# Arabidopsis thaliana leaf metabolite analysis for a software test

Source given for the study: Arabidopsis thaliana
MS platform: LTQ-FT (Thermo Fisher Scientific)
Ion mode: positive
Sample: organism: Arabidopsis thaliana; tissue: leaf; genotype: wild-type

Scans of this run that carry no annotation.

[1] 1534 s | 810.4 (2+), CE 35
1222.6; 4 | 1221.5; 7 | 1166.5; 2 | 1165.5; 12 | 1164.5; 18
1066.5; 4 | 1065.4; 8 | 995.3; 2 | 994.4; 5 | 801.5; 4
794.0; 2 | 793.3; 8 | 792.4; 2 | 788.4; 8 | 787.7; 15
737.4; 8 | 736.5; 100 | 728.5; 2 | 727.7; 5 | 722.6; 17
681.0; 4 | 680.0; 51 | 666.4; 7 | 665.7; 7 | 626.3; 2
456.2; 2 | 421.2; 2 | 308.2; 2

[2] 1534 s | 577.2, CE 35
560.7; 15 | 559.3; 47 | 558.6; 14 | 550.3; 6 | 549.3; 13
548.2; 17 | 533.3; 100 | 531.2; 20 | 530.6; 15 | 528.7; 7
525.6; 8 | 515.2; 11 | 505.3; 6 | 491.1; 32 | 484.6; 12
476.1; 9 | 475.2; 64 | 461.2; 9 | 455.9; 12 | 423.2; 11
421.5; 12 | 414.8; 16 | 396.3; 6 | 395.2; 10 | 383.2; 7
365.3; 10 | 331.2; 11 | 271.2; 7

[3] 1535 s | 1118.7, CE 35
1101.2; 92 | 1095.9; 64 | 1086.4; 74 | 1082.4; 8 | 1079.5; 100
1074.4; 46 | 1073.7; 84 | 1060.6; 8 | 1041.3; 13 | 1020.4; 11
991.0; 15 | 986.6; 20 | 972.0; 18 | 956.2; 25 | 921.6; 28
910.7; 62 | 895.3; 13 | 819.9; 13 | 776.4; 28 | 715.7; 10
696.5; 20 | 695.6; 18 | 615.6; 34 | 613.4; 9 | 603.0; 9
595.4; 23 | 592.6; 11 | 507.3; 31

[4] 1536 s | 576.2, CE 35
567.2; 16 | 560.7; 33 | 558.4; 49 | 557.4; 33 | 554.2; 23
552.1; 22 | 549.1; 21 | 548.4; 17 | 540.6; 16 | 532.3; 50
529.7; 32 | 526.9; 35 | 502.1; 16 | 460.3; 25 | 454.4; 22
393.6; 18 | 372.2; 16 | 368.3; 16 | 348.0; 28 | 347.1; 27
328.3; 21 | 319.4; 25 | 286.2; 17 | 239.4; 21 | 226.1; 30
214.8; 16 | 208.1; 56 | 207.1; 100

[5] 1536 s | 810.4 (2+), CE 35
1222.6; 5 | 1221.5; 8 | 1166.4; 2 | 1165.4; 12 | 1164.4; 18
1066.5; 4 | 1065.4; 8 | 994.5; 4 | 802.1; 2 | 801.5; 2
793.9; 2 | 793.2; 8 | 788.8; 4 | 788.0; 16 | 737.4; 7
736.5; 100 | 727.6; 5 | 723.5; 3 | 722.5; 13 | 681.0; 5
680.0; 62 | 667.0; 2 | 666.0; 19 | 609.3; 1 | 538.2; 2
456.1; 2 | 439.2; 2 | 308.1; 3

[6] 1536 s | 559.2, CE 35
547.7; 7 | 547.0; 16 | 541.1; 13 | 537.5; 75 | 531.5; 24
529.8; 5 | 527.0; 5 | 515.1; 46 | 512.9; 5 | 509.7; 6
503.2; 18 | 491.9; 5 | 490.2; 5 | 489.4; 5 | 479.2; 10
472.5; 31 | 471.6; 100 | 468.0; 7 | 465.9; 7 | 462.4; 68
456.3; 8 | 443.1; 9 | 419.0; 5 | 413.2; 7 | 379.3; 5
311.3; 6 | 298.5; 6 | 207.2; 6

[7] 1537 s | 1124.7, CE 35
1106.6; 24 | 1105.7; 12 | 1096.6; 4 | 1095.6; 2 | 1067.5; 2
1066.6; 100 | 1065.6; 49 | 1062.8; 1 | 1038.6; 5 | 1037.6; 2
995.5; 7 | 994.6; 4 | 949.7; 1 | 899.5; 2 | 898.5; 1
864.5; 2 | 863.5; 1

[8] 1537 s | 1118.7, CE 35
1103.2; 100 | 1100.3; 26 | 1091.2; 22 | 1088.3; 60 | 1085.2; 77
1074.1; 18 | 1051.1; 37 | 1042.8; 50 | 1014.4; 42 | 1002.0; 6
988.8; 19 | 956.2; 71 | 948.3; 15 | 924.3; 12 | 822.2; 6
811.0; 32 | 799.9; 12 | 645.3; 47 | 613.3; 14 | 532.0; 7
421.1; 37

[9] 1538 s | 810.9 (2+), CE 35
1222.5; 4 | 1221.5; 5 | 1165.5; 7 | 1164.5; 14 | 1066.5; 4
1065.4; 7 | 995.5; 1 | 994.4; 3 | 801.8; 4 | 794.0; 4
793.1; 7 | 788.1; 15 | 736.6; 100 | 728.6; 1 | 727.6; 4
723.6; 1 | 722.5; 11 | 680.5; 18 | 679.9; 34 | 666.0; 12
626.2; 1 | 555.3; 1 | 538.1; 1 | 478.3; 1 | 456.3; 2
439.1; 2 | 421.2; 1 | 308.1; 2

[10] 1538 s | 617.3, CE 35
599.1; 40 | 597.4; 2 | 584.9; 1 | 573.2; 100 | 529.4; 3
494.2; 4 | 492.3; 1 | 469.2; 1 | 363.2; 1 | 315.1; 2
303.1; 3 | 289.2; 1 | 287.1; 4 | 228.1; 1

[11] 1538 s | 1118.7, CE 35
1103.3; 63 | 1101.2; 35 | 1100.4; 18 | 1086.5; 35 | 1082.4; 43
1080.6; 100 | 1074.3; 33 | 1029.9; 20 | 996.4; 19 | 944.3; 18
882.2; 27 | 809.3; 7 | 793.2; 15 | 792.1; 39 | 791.4; 13
713.4; 13 | 673.5; 12 | 612.7; 14 | 399.4; 16 | 344.6; 8

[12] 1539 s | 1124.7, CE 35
1106.6; 26 | 1105.7; 5 | 1096.6; 4 | 1067.5; 2 | 1066.6; 100
1065.7; 26 | 1062.7; 2 | 1038.6; 4 | 995.6; 8 | 994.6; 2
949.6; 1 | 899.6; 1 | 864.6; 2 | 863.5; 1

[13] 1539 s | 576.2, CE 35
560.9; 43 | 558.2; 100 | 547.8; 18 | 534.1; 28 | 532.3; 89
527.8; 18 | 518.2; 28 | 516.3; 45 | 490.8; 24 | 488.1; 25
476.4; 17 | 470.7; 19 | 456.1; 27 | 453.4; 26 | 447.2; 20
429.2; 28 | 413.5; 18 | 411.2; 20 | 373.4; 29 | 350.8; 30
347.3; 23 | 316.8; 21 | 286.2; 26 | 226.2; 31 | 208.3; 24
207.2; 41 | 205.2; 19 | 186.3; 22

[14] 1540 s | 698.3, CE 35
681.3; 26 | 680.1; 100 | 679.2; 79 | 654.3; 88 | 653.5; 20
639.4; 18 | 620.4; 30 | 611.6; 35 | 610.5; 35 | 609.3; 26
607.9; 19 | 582.1; 24 | 567.2; 17 | 553.5; 27 | 545.2; 26
535.8; 49 | 525.3; 31 | 522.3; 77 | 511.3; 19 | 493.3; 23
481.8; 31 | 379.2; 16 | 375.2; 20 | 373.0; 35 | 356.0; 26
347.3; 21 | 346.6; 36 | 274.8; 20

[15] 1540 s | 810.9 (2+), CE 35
1222.6; 4 | 1221.5; 9 | 1165.5; 10 | 1164.5; 18 | 1066.5; 4
1065.4; 8 | 995.5; 2 | 994.4; 5 | 801.6; 3 | 793.9; 3
793.2; 10 | 788.4; 12 | 787.8; 10 | 737.4; 8 | 736.5; 100
728.3; 3 | 727.6; 4 | 723.4; 2 | 722.6; 15 | 681.0; 6
680.0; 55 | 671.3; 2 | 666.0; 16 | 609.3; 2 | 555.2; 2
538.3; 2 | 439.0; 2 | 308.3; 2

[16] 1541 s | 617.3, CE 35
599.1; 39 | 581.1; 1 | 580.2; 1 | 573.2; 100 | 569.2; 2
560.9; 1 | 555.0; 2 | 535.7; 1 | 531.7; 1 | 530.9; 1
529.3; 5 | 515.8; 2 | 494.2; 5 | 492.2; 4 | 476.3; 1
473.2; 1 | 461.1; 1 | 459.0; 2 | 453.8; 1 | 369.4; 2
363.3; 1 | 331.0; 1 | 315.3; 3 | 301.1; 1 | 287.2; 1
211.1; 1

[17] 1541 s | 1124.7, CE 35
1106.6; 28 | 1105.7; 10 | 1096.6; 3 | 1095.7; 2 | 1067.6; 1
1066.6; 100 | 1065.7; 56 | 1062.8; 2 | 1038.7; 5 | 1037.6; 2
995.6; 7 | 994.6; 4 | 949.6; 2 | 899.6; 1 | 864.5; 3
863.4; 1

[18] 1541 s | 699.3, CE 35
690.8; 12 | 681.4; 100 | 680.5; 9 | 667.3; 40 | 663.3; 19
655.3; 49 | 653.6; 19 | 639.4; 16 | 630.9; 8 | 611.3; 30
608.3; 10 | 577.1; 19 | 576.3; 13 | 550.9; 9 | 536.7; 11
530.1; 15 | 525.8; 10 | 525.0; 47 | 523.1; 38 | 522.3; 14
521.4; 8 | 486.6; 12 | 469.0; 9 | 433.1; 10 | 426.4; 10
368.4; 9 | 347.4; 9 | 328.9; 10

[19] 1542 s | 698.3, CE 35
680.8; 6 | 680.0; 100 | 671.8; 12 | 666.0; 11 | 656.5; 13
654.3; 11 | 653.2; 10 | 639.1; 6 | 636.2; 25 | 621.4; 10
620.1; 10 | 610.5; 32 | 609.3; 4 | 592.3; 10 | 583.4; 9
562.7; 6 | 536.3; 7 | 526.8; 11 | 522.1; 17 | 499.2; 4
488.2; 10 | 432.3; 11 | 427.7; 9 | 420.3; 6 | 377.1; 5
375.2; 22 | 371.3; 5 | 255.2; 4

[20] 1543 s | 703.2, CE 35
684.9; 21 | 671.3; 24 | 670.2; 10 | 659.2; 18 | 587.2; 35
586.6; 10 | 581.1; 4 | 580.1; 7 | 579.2; 8 | 569.1; 12
567.3; 4 | 562.2; 6 | 548.4; 8 | 541.4; 7 | 496.9; 4
481.2; 4 | 471.0; 33 | 459.4; 4 | 426.9; 13 | 409.2; 5
397.2; 17 | 396.2; 92 | 395.3; 100 | 381.2; 8 | 363.1; 63
319.3; 4 | 265.0; 12 | 238.4; 4

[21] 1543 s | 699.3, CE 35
682.3; 8 | 681.3; 100 | 680.6; 10 | 679.2; 6 | 677.7; 10
667.4; 19 | 663.2; 6 | 655.5; 28 | 654.8; 29 | 637.5; 9
635.2; 4 | 611.4; 18 | 609.5; 6 | 583.4; 15 | 578.2; 9
576.3; 7 | 569.3; 6 | 568.6; 5 | 537.5; 7 | 536.9; 14
525.4; 26 | 524.3; 7 | 523.4; 45 | 522.4; 6 | 482.8; 7
455.2; 11 | 436.8; 11 | 364.7; 5

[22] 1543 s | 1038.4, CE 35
1009.8; 12 | 993.5; 19 | 972.7; 11 | 972.0; 11 | 962.4; 33
949.6; 21 | 948.7; 100 | 947.8; 13 | 946.8; 26 | 937.4; 19
932.5; 11 | 924.7; 33 | 909.7; 17 | 882.4; 12 | 877.3; 10
854.9; 18 | 819.8; 30 | 811.8; 14 | 779.5; 24 | 723.3; 28
710.6; 13 | 638.8; 27 | 638.2; 27 | 629.5; 32 | 547.3; 25
540.1; 16 | 502.3; 22 | 425.5; 30

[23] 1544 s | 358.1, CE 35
344.4; 1 | 340.9; 100 | 340.0; 34 | 329.4; 1 | 322.6; 2
314.2; 4 | 313.2; 2 | 312.3; 1 | 304.7; 1 | 271.3; 1
224.8; 8 | 221.3; 1 | 207.1; 59 | 206.4; 19 | 189.3; 11
179.2; 19 | 163.3; 9 | 161.2; 18

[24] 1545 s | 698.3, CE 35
681.3; 16 | 680.3; 48 | 671.0; 34 | 667.1; 28 | 666.0; 59
662.4; 36 | 654.0; 100 | 640.1; 15 | 636.4; 67 | 610.3; 62
583.6; 12 | 569.4; 11 | 568.4; 20 | 551.0; 11 | 541.6; 24
536.4; 26 | 525.0; 33 | 523.8; 26 | 522.4; 29 | 516.4; 18
507.6; 34 | 487.2; 13 | 486.1; 39 | 482.2; 14 | 467.7; 28
381.2; 19 | 361.4; 12 | 331.2; 10

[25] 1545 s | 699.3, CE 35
682.2; 11 | 681.3; 100 | 680.1; 11 | 677.1; 17 | 674.5; 13
672.4; 13 | 667.2; 44 | 663.2; 22 | 655.2; 38 | 627.1; 10
617.2; 15 | 611.3; 45 | 584.9; 13 | 582.2; 11 | 577.2; 17
576.0; 14 | 571.1; 9 | 569.2; 30 | 555.3; 24 | 525.3; 44
523.2; 41 | 519.2; 11 | 469.7; 10 | 455.4; 9 | 375.1; 13
364.4; 10 | 358.8; 9 | 349.2; 9

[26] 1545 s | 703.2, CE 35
685.3; 21 | 684.6; 29 | 672.2; 7 | 671.4; 10 | 670.2; 10
667.3; 8 | 659.5; 11 | 657.3; 9 | 622.0; 21 | 587.1; 84
581.3; 13 | 580.3; 7 | 573.6; 14 | 569.1; 92 | 549.1; 10
541.3; 8 | 531.8; 7 | 503.3; 8 | 479.1; 12 | 471.2; 45
453.2; 11 | 409.0; 14 | 397.3; 14 | 396.2; 100 | 395.2; 23
362.9; 49 | 290.8; 10 | 247.2; 9

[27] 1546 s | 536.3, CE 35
519.0; 32 | 518.2; 100 | 512.4; 18 | 509.4; 6 | 504.3; 5
499.9; 27 | 497.4; 36 | 492.2; 29 | 486.7; 64 | 476.3; 58
450.8; 24 | 446.2; 18 | 420.3; 10 | 419.2; 14 | 414.6; 14
407.5; 40 | 401.2; 37 | 391.6; 34 | 389.1; 7 | 384.3; 32
373.9; 19 | 369.3; 28 | 366.8; 7 | 330.2; 11 | 329.3; 6
300.3; 17 | 272.3; 23 | 220.5; 7

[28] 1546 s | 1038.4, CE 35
1020.4; 55 | 972.8; 7 | 966.6; 100 | 949.8; 24 | 946.9; 27
924.7; 36 | 909.3; 57 | 892.1; 8 | 891.1; 34 | 876.6; 24
858.2; 13 | 822.4; 44 | 812.2; 16 | 811.5; 59 | 810.3; 24
799.6; 25 | 744.5; 14 | 740.5; 62 | 722.8; 34 | 697.4; 45
639.5; 43 | 638.6; 26 | 592.3; 35 | 568.8; 7 | 531.3; 37
466.4; 9 | 452.4; 29

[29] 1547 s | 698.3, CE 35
681.4; 19 | 680.4; 37 | 679.7; 63 | 662.3; 28 | 654.3; 51
653.1; 16 | 636.3; 18 | 616.6; 17 | 615.3; 24 | 601.3; 29
576.5; 13 | 563.9; 16 | 562.1; 26 | 558.1; 15 | 549.4; 13
542.8; 21 | 523.3; 100 | 522.3; 42 | 514.1; 34 | 506.5; 15
482.3; 23 | 477.2; 24 | 457.2; 26 | 376.2; 20 | 375.0; 42
331.1; 26 | 315.1; 40 | 243.0; 24

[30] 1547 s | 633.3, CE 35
615.1; 7 | 601.1; 100 | 589.2; 7 | 583.2; 1 | 557.0; 2
510.2; 22 | 478.0; 7 | 466.2; 3 | 460.1; 12 | 337.1; 1
287.1; 2

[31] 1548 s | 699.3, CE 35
684.0; 16 | 681.2; 100 | 680.1; 10 | 667.2; 85 | 655.3; 67
653.3; 8 | 637.2; 14 | 636.2; 8 | 635.4; 9 | 631.3; 8
629.3; 7 | 624.9; 8 | 623.2; 10 | 617.9; 12 | 591.1; 10
583.2; 10 | 578.2; 27 | 576.2; 13 | 557.9; 10 | 541.2; 11
539.1; 9 | 537.3; 24 | 528.1; 9 | 523.2; 10 | 441.9; 9
357.1; 8 | 355.4; 8 | 346.3; 7

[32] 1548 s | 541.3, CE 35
526.2; 2 | 523.3; 4 | 497.1; 5 | 472.2; 12 | 471.1; 100
455.2; 3 | 441.2; 5 | 429.2; 7 | 416.2; 5 | 415.2; 100
414.1; 6 | 413.2; 49 | 399.2; 9 | 385.1; 3 | 380.2; 5
379.2; 82 | 373.2; 5 | 361.2; 6 | 359.1; 5 | 345.0; 3
331.0; 14 | 309.1; 3 | 305.2; 11 | 259.1; 14 | 253.1; 3
203.1; 7 | 201.1; 3 | 185.2; 2

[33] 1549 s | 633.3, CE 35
615.2; 3 | 601.1; 100 | 589.3; 3 | 583.2; 1 | 557.0; 1
510.1; 19 | 478.1; 5 | 466.1; 2 | 460.2; 11 | 337.3; 1
287.1; 3

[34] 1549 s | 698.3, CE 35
682.9; 21 | 681.3; 45 | 680.1; 100 | 679.2; 35 | 664.5; 22
663.5; 19 | 662.3; 21 | 654.3; 69 | 653.2; 22 | 649.0; 21
636.3; 23 | 616.9; 20 | 614.5; 53 | 609.1; 20 | 608.4; 23
601.1; 19 | 550.1; 27 | 547.0; 28 | 544.1; 29 | 535.7; 27
526.8; 18 | 522.1; 74 | 519.4; 19 | 455.2; 29 | 376.1; 23
375.2; 40 | 359.3; 21 | 346.4; 35

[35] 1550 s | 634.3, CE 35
616.1; 2 | 602.1; 100 | 590.3; 2 | 584.1; 1 | 557.9; 1
511.2; 14 | 510.4; 8 | 479.1; 3 | 478.1; 1 | 461.2; 8
460.2; 3 | 288.1; 1 | 287.1; 1

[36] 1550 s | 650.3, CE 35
633.3; 33 | 632.0; 27 | 622.9; 44 | 620.2; 37 | 619.4; 39
614.4; 25 | 606.1; 100 | 604.2; 19 | 592.7; 43 | 589.4; 25
577.3; 37 | 563.1; 65 | 545.1; 26 | 524.3; 34 | 520.0; 18
502.0; 18 | 499.3; 17 | 495.1; 26 | 488.1; 24 | 487.0; 26
438.4; 23 | 411.3; 27 | 390.2; 51 | 378.9; 18 | 331.7; 19
330.7; 22 | 286.3; 19 | 260.8; 17

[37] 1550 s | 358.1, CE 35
350.7; 3 | 348.8; 8 | 344.1; 6 | 343.2; 4 | 342.2; 13
341.0; 100 | 340.3; 39 | 339.2; 15 | 337.1; 3 | 331.2; 5
329.7; 3 | 328.3; 4 | 326.3; 3 | 323.0; 5 | 321.3; 3
316.4; 4 | 314.1; 4 | 312.1; 2 | 299.2; 3 | 298.1; 2
251.3; 6 | 225.1; 4 | 207.0; 76 | 206.3; 11 | 189.2; 9
179.1; 17 | 163.2; 11 | 161.2; 27

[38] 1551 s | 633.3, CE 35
615.1; 2 | 601.1; 100 | 589.1; 2 | 556.9; 1 | 510.1; 21
478.1; 5 | 460.1; 10 | 399.0; 1 | 337.2; 1 | 287.2; 3

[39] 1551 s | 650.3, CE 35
632.1; 53 | 630.2; 8 | 623.2; 9 | 619.2; 16 | 618.2; 13
614.3; 42 | 606.3; 100 | 600.3; 12 | 598.0; 8 | 577.1; 10
566.8; 7 | 564.6; 11 | 559.6; 16 | 534.4; 9 | 533.0; 10
529.2; 15 | 527.1; 12 | 526.2; 30 | 515.2; 7 | 503.3; 13
495.3; 12 | 433.3; 28 | 421.3; 15 | 414.4; 15 | 403.2; 17
402.0; 9 | 365.4; 8 | 337.4; 9

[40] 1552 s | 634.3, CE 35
616.2; 1 | 602.1; 100 | 590.3; 1 | 511.2; 15 | 510.2; 5
479.2; 3 | 478.1; 2 | 461.2; 8 | 460.2; 4 | 287.1; 2

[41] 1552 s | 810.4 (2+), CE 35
1222.5; 5 | 1221.6; 11 | 1166.5; 3 | 1165.5; 17 | 1164.5; 29
1066.5; 7 | 1065.5; 14 | 995.5; 3 | 994.4; 7 | 801.6; 10
793.4; 18 | 788.9; 6 | 788.0; 29 | 780.4; 3 | 737.0; 78
736.3; 100 | 727.5; 9 | 723.0; 8 | 722.3; 17 | 713.6; 2
690.8; 2 | 680.9; 7 | 680.0; 96 | 666.0; 27 | 609.2; 2
456.3; 3 | 421.3; 3 | 308.1; 3

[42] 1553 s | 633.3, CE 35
601.1; 100 | 589.2; 2 | 583.1; 1 | 510.1; 20 | 478.0; 5
460.3; 10 | 399.1; 1 | 337.2; 1 | 287.2; 3

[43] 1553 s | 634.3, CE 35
616.2; 1 | 602.1; 100 | 590.2; 2 | 511.2; 14 | 510.2; 6
479.1; 4 | 478.1; 2 | 461.2; 8 | 460.2; 3 | 337.2; 1
288.2; 1 | 287.2; 2

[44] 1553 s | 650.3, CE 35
633.1; 30 | 632.1; 96 | 623.0; 36 | 622.4; 33 | 619.1; 100
618.2; 16 | 606.3; 53 | 604.1; 31 | 600.4; 16 | 588.0; 16
587.1; 23 | 579.4; 16 | 564.3; 31 | 549.3; 22 | 528.3; 34
527.3; 86 | 521.3; 12 | 510.2; 51 | 492.4; 28 | 486.8; 11
486.2; 22 | 471.3; 18 | 429.1; 20 | 382.3; 15 | 378.7; 15
364.2; 12 | 279.0; 13 | 198.4; 14

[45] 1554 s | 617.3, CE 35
599.1; 32 | 573.2; 100 | 572.6; 10 | 529.4; 2 | 494.1; 1
287.3; 2

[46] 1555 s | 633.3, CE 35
601.2; 100 | 589.1; 2 | 583.1; 1 | 557.1; 1 | 510.1; 19
478.1; 4 | 460.2; 10 | 287.1; 2

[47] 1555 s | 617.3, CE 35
599.2; 24 | 573.1; 100 | 529.3; 1

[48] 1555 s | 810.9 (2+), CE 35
1222.6; 5 | 1221.6; 8 | 1166.7; 2 | 1165.6; 10 | 1164.5; 17
1136.6; 1 | 1066.5; 3 | 1065.4; 9 | 995.5; 2 | 994.5; 4
801.6; 4 | 793.8; 2 | 793.1; 8 | 788.0; 20 | 737.4; 7
736.5; 100 | 727.8; 6 | 723.0; 9 | 722.3; 8 | 680.4; 27
679.7; 30 | 671.4; 2 | 666.0; 17 | 555.2; 1 | 538.3; 2
456.1; 2 | 439.1; 2 | 308.3; 2

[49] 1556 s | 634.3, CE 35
616.3; 2 | 602.1; 100 | 590.1; 2 | 511.1; 16 | 510.1; 4
479.3; 3 | 478.1; 1 | 461.2; 7 | 460.0; 2 | 288.2; 1

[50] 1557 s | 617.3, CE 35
599.2; 27 | 597.4; 1 | 573.2; 100 | 531.1; 1 | 529.2; 3
487.3; 1 | 455.3; 1 | 331.2; 1 | 287.0; 2

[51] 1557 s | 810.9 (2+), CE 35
1222.7; 8 | 1221.5; 11 | 1166.5; 3 | 1165.5; 16 | 1164.5; 30
1066.5; 7 | 1065.5; 13 | 994.5; 6 | 801.5; 3 | 793.9; 4
793.2; 17 | 788.1; 29 | 780.4; 2 | 747.3; 2 | 736.9; 77
736.3; 100 | 727.7; 10 | 723.5; 4 | 722.5; 29 | 680.4; 37
679.8; 56 | 666.0; 31 | 626.1; 3 | 555.3; 5 | 538.4; 3
456.1; 3 | 439.1; 4 | 308.2; 4
